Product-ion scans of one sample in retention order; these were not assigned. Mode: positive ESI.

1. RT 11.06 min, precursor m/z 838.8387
(158.974 14)
(226.949 100)
(294.933 28)
(362.925 26)
(363.926 19)
(430.911 28)
(431.919 15)
(494.559 13)
(498.908 19)
(506.356 13)
(566.893 59)
(702.860 72)
(770.842 14)
(834.713 52)
(835.568 19)
(835.706 35)
(836.711 23)
(838.837 27)

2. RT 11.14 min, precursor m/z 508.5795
(219.004 4)
(240.265 4)
(270.316 4)
(271.322 4)
(283.316 4)
(284.322 7)
(338.166 4)
(361.201 4)
(441.282 7)
(443.301 4)
(455.486 4)
(464.986 4)
(467.040 4)
(471.109 5)
(505.367 4)
(505.550 4)
(506.307 4)
(508.580 100)

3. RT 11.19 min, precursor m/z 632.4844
(158.963 22)
(226.915 11)
(226.952 44)
(234.182 11)
(267.972 9)
(348.243 8)
(362.924 39)
(421.289 32)
(422.240 8)
(422.293 13)
(430.913 23)
(432.286 9)
(498.906 10)
(567.840 10)
(599.798 9)
(630.475 14)
(630.542 11)
(632.484 100)

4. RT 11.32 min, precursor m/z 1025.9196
(105.074 10)
(112.074 9)
(163.113 9)
(213.142 8)
(226.947 16)
(240.145 8)
(317.229 8)
(363.091 9)
(438.512 9)
(494.565 100)
(495.570 38)
(548.999 12)
(675.230 8)
(755.561 10)
(792.335 8)
(978.101 11)
(1021.724 9)
(1023.748 9)

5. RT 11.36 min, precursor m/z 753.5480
(137.132 7)
(520.339 6)
(523.322 7)
(552.773 7)
(559.447 6)
(708.342 8)
(709.373 19)
(710.383 15)
(711.375 25)
(712.390 9)
(734.973 6)
(736.606 7)
(749.514 8)
(750.505 8)
(751.408 7)
(751.526 7)
(751.576 8)
(753.546 100)

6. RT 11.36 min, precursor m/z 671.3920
(129.055 8)
(142.941 10)
(158.964 10)
(226.954 19)
(372.304 8)
(373.172 9)
(397.292 9)
(417.250 8)
(418.257 9)
(520.362 9)
(569.382 12)
(570.389 9)
(647.575 9)
(655.531 9)
(667.427 11)
(669.471 13)
(669.650 14)
(671.394 100)

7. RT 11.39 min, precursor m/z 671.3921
(142.939 19)
(226.954 13)
(227.810 10)
(314.276 9)
(384.215 9)
(384.250 8)
(418.256 8)
(433.301 8)
(474.367 9)
(536.259 9)
(599.900 8)
(607.539 8)
(635.412 10)
(667.466 11)
(668.604 11)
(669.467 21)
(669.514 13)
(671.392 100)

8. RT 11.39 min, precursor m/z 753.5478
(158.961 12)
(216.173 7)
(226.953 6)
(307.067 6)
(364.264 7)
(453.792 6)
(474.324 8)
(491.561 6)
(497.323 8)
(608.496 6)
(706.321 7)
(709.377 21)
(710.383 19)
(711.383 26)
(712.378 14)
(713.385 7)
(751.520 10)
(753.547 100)

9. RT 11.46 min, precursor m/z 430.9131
(90.978 8)
(153.047 8)
(158.965 23)
(165.092 8)
(177.219 12)
(184.883 7)
(190.107 9)
(226.952 100)
(227.957 11)
(288.181 8)
(294.945 8)
(361.202 7)
(362.936 8)
(363.213 8)
(428.313 11)
(428.723 8)
(429.327 6)

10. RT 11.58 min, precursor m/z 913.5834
(158.961 15)
(226.956 21)
(267.926 10)
(283.145 10)
(298.932 10)
(362.933 13)
(494.561 100)
(495.571 32)
(631.337 11)
(659.358 10)
(705.480 11)
(717.552 10)
(783.423 13)
(785.525 13)
(909.706 12)
(910.702 16)
(911.603 14)
(913.585 76)

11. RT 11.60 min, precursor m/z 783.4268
(158.967 9)
(195.009 11)
(226.952 14)
(342.123 11)
(350.997 9)
(388.851 10)
(390.266 9)
(500.305 9)
(555.219 18)
(556.217 17)
(557.236 10)
(583.249 9)
(584.267 11)
(646.461 10)
(779.564 11)
(780.724 10)
(781.521 12)
(783.431 100)

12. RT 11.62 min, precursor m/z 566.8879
(158.963 16)
(186.241 7)
(226.950 100)
(279.210 7)
(282.278 9)
(284.301 7)
(294.940 38)
(362.925 54)
(363.926 24)
(430.912 75)
(431.908 7)
(497.282 16)
(497.391 9)
(498.908 17)
(563.372 10)
(563.516 16)
(564.525 20)
(564.609 9)

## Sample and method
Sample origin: Cyanobacteria
Instrument: maXis
Preparation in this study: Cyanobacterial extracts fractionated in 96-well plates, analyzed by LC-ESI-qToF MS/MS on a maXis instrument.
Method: LC-ESI-qToF MS/MS, maXis
Data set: Cyanobacteria
